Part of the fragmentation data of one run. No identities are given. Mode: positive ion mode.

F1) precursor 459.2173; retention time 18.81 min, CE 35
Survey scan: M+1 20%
strong (>30%): 320.237
weak (<5%): 441.074 441.955

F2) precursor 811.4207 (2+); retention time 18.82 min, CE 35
strong (>30%): 680.208 736.778 737.549 788.505
medium (5-30%): 666.172 681.031 722.760 723.575 794.010 1065.408 1066.453 1164.547 1165.545 1222.504

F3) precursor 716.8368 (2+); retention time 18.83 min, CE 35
strong (>30%): 552.273
medium (5-30%): 226.277 325.205 436.291 453.111 490.200 524.289 534.277
weak (<5%): 408.268 439.400 472.386 604.187 684.784 699.554

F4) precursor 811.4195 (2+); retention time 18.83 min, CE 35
strong (>30%): 680.240 736.924
medium (5-30%): 666.169 681.013 723.062 728.090 737.910 788.565 793.751 1066.498 1164.625 1165.557 1166.472 1222.606

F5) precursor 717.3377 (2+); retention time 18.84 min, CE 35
strong (>30%): 552.323
medium (5-30%): 226.132 325.242 436.284 453.077 490.283 524.325 534.313 699.203
weak (<5%): 340.314 439.348 472.283 604.234 652.110

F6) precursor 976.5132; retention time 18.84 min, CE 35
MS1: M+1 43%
strong (>30%): 754.419 814.371 916.351
medium (5-30%): 574.458 592.328 634.383
weak (<5%): 545.317 652.428 796.267 958.571

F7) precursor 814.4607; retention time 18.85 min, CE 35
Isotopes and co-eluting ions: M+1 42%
strong (>30%): 634.431 652.397 754.405
medium (5-30%): 412.365 430.466 574.469 592.476
weak (<5%): 255.315 383.229 472.405 490.364 605.165 616.355 796.396

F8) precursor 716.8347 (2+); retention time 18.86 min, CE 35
strong (>30%): 552.349
medium (5-30%): 226.287 325.432 436.257 453.146 490.320 534.188 536.327 539.898 698.359 699.370 816.131 844.423 1024.094

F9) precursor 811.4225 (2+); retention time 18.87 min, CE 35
strong (>30%): 680.521 736.782 737.483
medium (5-30%): 666.189 679.906 722.865 728.203 788.594 794.081 1066.493 1164.590 1165.511 1166.423 1222.551

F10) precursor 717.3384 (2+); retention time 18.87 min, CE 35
strong (>30%): 552.369
medium (5-30%): 226.214 325.162 436.242 490.359 511.198 534.339 604.324 620.103 628.214 672.839 699.122 752.496 881.946

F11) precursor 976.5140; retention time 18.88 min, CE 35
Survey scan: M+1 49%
strong (>30%): 916.321
medium (5-30%): 574.547 592.498 634.404 754.464 814.477
weak (<5%): 545.282 573.941 591.418 652.429 958.535

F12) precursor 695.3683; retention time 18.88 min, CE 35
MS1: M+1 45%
strong (>30%): 222.139 293.207 474.268 531.337 678.364
medium (5-30%): 221.261 236.202 457.216 513.326 677.475
weak (<5%): 223.187 294.269 456.552 679.501

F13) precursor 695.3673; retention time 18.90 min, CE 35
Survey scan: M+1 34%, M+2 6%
strong (>30%): 222.064 293.202 474.243 531.297 678.365
medium (5-30%): 236.264 457.264 513.377 677.366
weak (<5%): 223.260 294.178 514.521 532.242 679.170

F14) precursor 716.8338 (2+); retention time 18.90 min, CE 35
strong (>30%): 490.599 534.223 552.324 583.143 658.936 698.304 816.838
medium (5-30%): 584.118 662.286 793.772 814.687 839.040 844.269 877.439

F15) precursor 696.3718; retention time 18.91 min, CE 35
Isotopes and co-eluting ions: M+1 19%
strong (>30%): 222.145 223.202 293.209 294.328 458.301 475.285 532.324 678.364 679.450
medium (5-30%): 221.250 457.223 474.320 514.426 531.323

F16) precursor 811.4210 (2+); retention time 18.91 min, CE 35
strong (>30%): 680.376 736.920
medium (5-30%): 666.268 722.788 788.511 793.308 794.005 1066.483 1164.544 1165.470 1166.625 1222.541
weak (<5%): 737.847 802.389

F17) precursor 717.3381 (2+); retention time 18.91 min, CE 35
strong (>30%): 325.240 534.153 552.369 554.763 620.261 628.249 699.271 814.572 877.346 1014.302
medium (5-30%): 436.135 613.329 806.233 967.990

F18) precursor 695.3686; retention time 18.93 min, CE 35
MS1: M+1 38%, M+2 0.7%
strong (>30%): 222.105 293.188 474.276 531.316 678.394
medium (5-30%): 221.088 457.230 513.314 677.405
weak (<5%): 223.032 236.186 310.197 458.368 532.315

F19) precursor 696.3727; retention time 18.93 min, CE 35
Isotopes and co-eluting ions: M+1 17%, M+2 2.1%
strong (>30%): 222.176 223.206 293.182 294.201 474.249 475.333 532.375 679.397
medium (5-30%): 221.217 457.248 458.337 514.360 531.387 678.308

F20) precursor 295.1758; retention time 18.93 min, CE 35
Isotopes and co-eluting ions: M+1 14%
strong (>30%): 97.002 115.057 145.098 224.237 258.933 277.152
medium (5-30%): 163.051 223.157 234.942 240.992 249.307 253.112 258.313 279.037

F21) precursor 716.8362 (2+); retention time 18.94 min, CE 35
strong (>30%): 303.135 553.243 698.112 699.300 814.573
medium (5-30%): 552.105 555.319 586.403 603.204 636.061 680.432 685.916 701.599 863.830

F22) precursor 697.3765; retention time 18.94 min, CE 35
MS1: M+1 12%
strong (>30%): 222.179 223.167 293.240 294.256 295.249 475.333 476.274 532.330 533.342 679.462 680.394
medium (5-30%): 224.222 458.395 459.336

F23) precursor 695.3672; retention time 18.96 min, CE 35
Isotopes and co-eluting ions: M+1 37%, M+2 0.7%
strong (>30%): 222.222 293.226 474.294 531.278 678.385
medium (5-30%): 221.161 457.306 513.333 677.389
weak (<5%): 223.209 236.258 294.228 532.206 679.396

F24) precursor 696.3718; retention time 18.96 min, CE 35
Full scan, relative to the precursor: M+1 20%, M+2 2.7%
strong (>30%): 222.113 223.228 293.165 294.221 458.296 474.237 475.360 532.384 678.386 679.374
medium (5-30%): 457.197 513.329 514.346 531.425

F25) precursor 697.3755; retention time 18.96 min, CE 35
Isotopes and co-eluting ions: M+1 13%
strong (>30%): 222.158 223.147 293.241 294.215 295.318 459.310 475.323 476.248 532.346 533.401 679.487 680.380
medium (5-30%): 224.182 458.242

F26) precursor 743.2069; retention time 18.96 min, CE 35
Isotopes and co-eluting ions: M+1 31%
strong (>30%): 580.613 712.949 724.475
medium (5-30%): 494.344 514.679 523.989 528.130 551.082 590.322 608.268 632.132 662.157 670.474 699.309

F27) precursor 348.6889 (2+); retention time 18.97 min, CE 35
strong (>30%): 123.053 266.297 531.273
medium (5-30%): 165.061 222.206 257.563 258.250 267.198 474.304 532.277
weak (<5%): 124.109 293.022 339.550 533.345

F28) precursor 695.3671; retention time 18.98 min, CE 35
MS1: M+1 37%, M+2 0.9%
strong (>30%): 222.170 293.220 474.250 531.287 678.372
medium (5-30%): 457.277 513.392 677.379
weak (<5%): 236.179 294.299 386.352 514.392 532.250 679.475

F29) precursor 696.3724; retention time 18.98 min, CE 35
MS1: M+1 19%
strong (>30%): 222.207 223.138 293.217 294.296 475.342 532.371 679.351
medium (5-30%): 457.250 458.276 474.453 513.368 514.361 531.294 678.406

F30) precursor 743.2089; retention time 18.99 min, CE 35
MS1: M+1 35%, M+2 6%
strong (>30%): 303.021 580.514 646.040 699.620 724.522
medium (5-30%): 323.260 378.011 473.344 488.835 595.882 607.421 629.337 676.898 693.786

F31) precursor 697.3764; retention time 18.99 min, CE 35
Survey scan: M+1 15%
strong (>30%): 222.152 223.248 293.213 294.250 295.346 459.169 475.383 476.387 532.413 533.305 679.430 680.344
medium (5-30%): 224.216 458.250

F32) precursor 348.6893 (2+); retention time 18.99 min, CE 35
strong (>30%): 123.050 266.303 531.295
medium (5-30%): 165.085 222.243 257.604 474.251 532.301
weak (<5%): 123.980 166.140 258.219 330.391 339.645 533.349

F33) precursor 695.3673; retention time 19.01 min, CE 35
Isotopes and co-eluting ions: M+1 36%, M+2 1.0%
strong (>30%): 222.113 293.194 474.184 531.263 678.423
medium (5-30%): 457.262 513.337 677.436
weak (<5%): 236.210 310.240 475.219 514.387 532.435 679.447

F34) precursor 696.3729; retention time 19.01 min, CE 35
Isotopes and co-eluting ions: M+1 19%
strong (>30%): 222.148 223.124 293.178 294.222 458.321 474.383 475.297 532.346 679.399
medium (5-30%): 221.253 457.211 514.303 531.350 678.456

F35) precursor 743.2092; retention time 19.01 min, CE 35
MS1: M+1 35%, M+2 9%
strong (>30%): 303.186
medium (5-30%): 344.884 434.991 465.014 579.220 581.315 593.333 596.862 610.770 663.350 669.909 684.455 704.367 725.392

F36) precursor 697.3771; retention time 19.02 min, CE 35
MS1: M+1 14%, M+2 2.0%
strong (>30%): 222.179 223.180 224.232 293.232 294.314 295.342 459.320 475.339 476.319 532.344 533.383 679.523 680.463
medium (5-30%): 458.281

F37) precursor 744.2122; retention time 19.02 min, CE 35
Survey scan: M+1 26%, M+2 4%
strong (>30%): 303.199 304.203 611.876
medium (5-30%): 436.254 465.049 466.182 508.146 563.200 598.216 610.915 625.909 677.756 685.030 725.756

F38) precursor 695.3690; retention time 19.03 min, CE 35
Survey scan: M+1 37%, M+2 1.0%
strong (>30%): 222.129 293.178 457.327 474.312 531.323 678.464
medium (5-30%): 236.131 513.363 677.531
weak (<5%): 223.106 294.242 403.241 456.701 679.385

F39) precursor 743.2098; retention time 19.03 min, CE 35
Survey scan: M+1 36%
strong (>30%): 303.136 345.244 434.794 597.110 725.157
medium (5-30%): 368.883 448.864 477.222 598.984 654.203 673.334 677.052 717.776 728.546

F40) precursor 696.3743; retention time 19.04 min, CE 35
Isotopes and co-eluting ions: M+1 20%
strong (>30%): 222.182 223.247 293.225 294.245 458.242 474.378 475.391 532.323 678.455 679.486
medium (5-30%): 457.140 513.306 514.328 531.276

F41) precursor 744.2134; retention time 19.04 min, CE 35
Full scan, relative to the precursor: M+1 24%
strong (>30%): 302.065 303.370 434.368 476.972 514.291 558.697 597.086 597.955 662.776 682.856 684.272 726.601
medium (5-30%): 353.977 503.358

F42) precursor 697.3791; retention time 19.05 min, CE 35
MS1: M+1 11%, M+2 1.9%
strong (>30%): 222.120 223.180 224.211 293.246 294.247 295.258 459.260 475.359 476.344 515.339 532.369 533.343 679.421 680.425

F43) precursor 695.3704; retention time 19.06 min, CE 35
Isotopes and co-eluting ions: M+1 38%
strong (>30%): 222.156 293.134 474.357 531.272 678.294
medium (5-30%): 221.143 457.250 513.334 677.279
weak (<5%): 236.136 294.358 456.210 514.379 679.264

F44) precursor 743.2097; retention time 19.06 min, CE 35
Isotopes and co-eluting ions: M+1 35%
strong (>30%): 303.083
medium (5-30%): 435.117 448.881 465.036 596.913 611.043
weak (<5%): 345.195 477.073 489.153 575.286 579.116 580.967 623.073 724.991

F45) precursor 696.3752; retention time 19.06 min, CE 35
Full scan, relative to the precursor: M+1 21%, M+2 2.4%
strong (>30%): 222.135 223.132 293.174 294.190 475.235 532.423 678.392 679.403
medium (5-30%): 221.100 457.262 458.236 474.234 514.356 531.361

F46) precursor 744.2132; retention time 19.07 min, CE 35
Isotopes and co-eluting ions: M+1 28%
strong (>30%): 303.101 304.196
medium (5-30%): 435.172 436.099 449.234 465.225 466.140 507.942 597.158 598.030 611.323 612.087 678.054 725.835

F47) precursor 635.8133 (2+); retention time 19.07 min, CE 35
strong (>30%): 575.468 617.312
medium (5-30%): 256.302 423.227 618.373
weak (<5%): 255.363 436.287 455.236 473.107 474.253 538.611 591.389 603.271 604.141

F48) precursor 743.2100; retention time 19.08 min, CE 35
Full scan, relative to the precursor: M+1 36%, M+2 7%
strong (>30%): 303.199
medium (5-30%): 435.186 449.209 459.351 465.118 473.155 477.132 579.039 580.818 581.485 592.734 597.022 610.841 710.901

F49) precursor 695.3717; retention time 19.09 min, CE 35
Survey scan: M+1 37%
strong (>30%): 222.147 293.224 457.278 474.299 531.300 678.294
medium (5-30%): 513.368 677.288
weak (<5%): 236.129 294.277 458.301 514.329 679.284

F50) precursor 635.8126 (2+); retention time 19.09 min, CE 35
strong (>30%): 575.381 617.421
medium (5-30%): 221.084 255.446 256.396 274.713 396.882 423.454 436.501 576.221 606.257 618.487
weak (<5%): 574.082 592.114

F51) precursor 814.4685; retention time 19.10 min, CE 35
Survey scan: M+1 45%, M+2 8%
strong (>30%): 634.377 754.446
medium (5-30%): 574.345 592.479 616.376 753.579
weak (<5%): 412.416 430.489 435.165 490.406 557.374 605.336 652.573 796.527

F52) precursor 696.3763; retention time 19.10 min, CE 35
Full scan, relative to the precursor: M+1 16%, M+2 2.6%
strong (>30%): 222.104 223.110 293.215 294.219 458.281 474.251 475.288 532.406 678.388 679.340
medium (5-30%): 221.190 457.304 514.296 531.346

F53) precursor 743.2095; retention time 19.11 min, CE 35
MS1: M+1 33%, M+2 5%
strong (>30%): 268.168 303.169 477.040 556.755 580.830 593.347 596.219 621.471 683.827 706.549 713.392 724.513 725.258
medium (5-30%): 552.376

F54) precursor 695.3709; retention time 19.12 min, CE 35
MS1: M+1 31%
strong (>30%): 222.140 293.156 457.243 474.270 531.283 678.345
medium (5-30%): 513.415 677.383
weak (<5%): 236.219 310.211 458.408 514.328 532.295 679.319

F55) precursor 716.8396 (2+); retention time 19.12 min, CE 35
strong (>30%): 374.398 429.903 467.253 470.427 493.323 512.601 540.993 554.297 555.313 627.098 698.403 707.440 853.604
medium (5-30%): 446.119

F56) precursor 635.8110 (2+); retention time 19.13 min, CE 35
strong (>30%): 473.368 575.492 617.262
medium (5-30%): 221.225 397.352 415.275 423.354 424.374 487.879 545.305 576.510 592.702 605.672 618.275

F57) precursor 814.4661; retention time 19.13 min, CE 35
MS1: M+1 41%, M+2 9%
strong (>30%): 754.406
medium (5-30%): 412.386 430.467 574.329 592.401 634.466
weak (<5%): 383.370 472.397 490.402 605.275 616.423 652.462 796.634

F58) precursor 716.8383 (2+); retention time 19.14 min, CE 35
strong (>30%): 377.398 437.404 463.085 468.563 481.674 486.452 537.215 561.822 618.607 626.544 653.219 698.435 1124.391
medium (5-30%): 632.227

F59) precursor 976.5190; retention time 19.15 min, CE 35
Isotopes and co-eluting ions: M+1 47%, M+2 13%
strong (>30%): 916.418
medium (5-30%): 574.412 592.438 754.505
weak (<5%): 435.332 545.351 556.490 634.385 652.442 796.436 814.470 958.561

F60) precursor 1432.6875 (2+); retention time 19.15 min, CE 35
strong (>30%): 1372.596
medium (5-30%): 1048.497 1210.491 1371.984
weak (<5%): 592.430 754.473 916.483 1030.635 1090.470 1108.413 1270.546 1414.651

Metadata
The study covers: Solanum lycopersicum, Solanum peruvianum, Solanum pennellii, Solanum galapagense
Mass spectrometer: LTQ-FT (Thermo Fisher Scientific)
This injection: organism: Solanum galapagense; tissue: fruit; cultivar: LA1408
Project: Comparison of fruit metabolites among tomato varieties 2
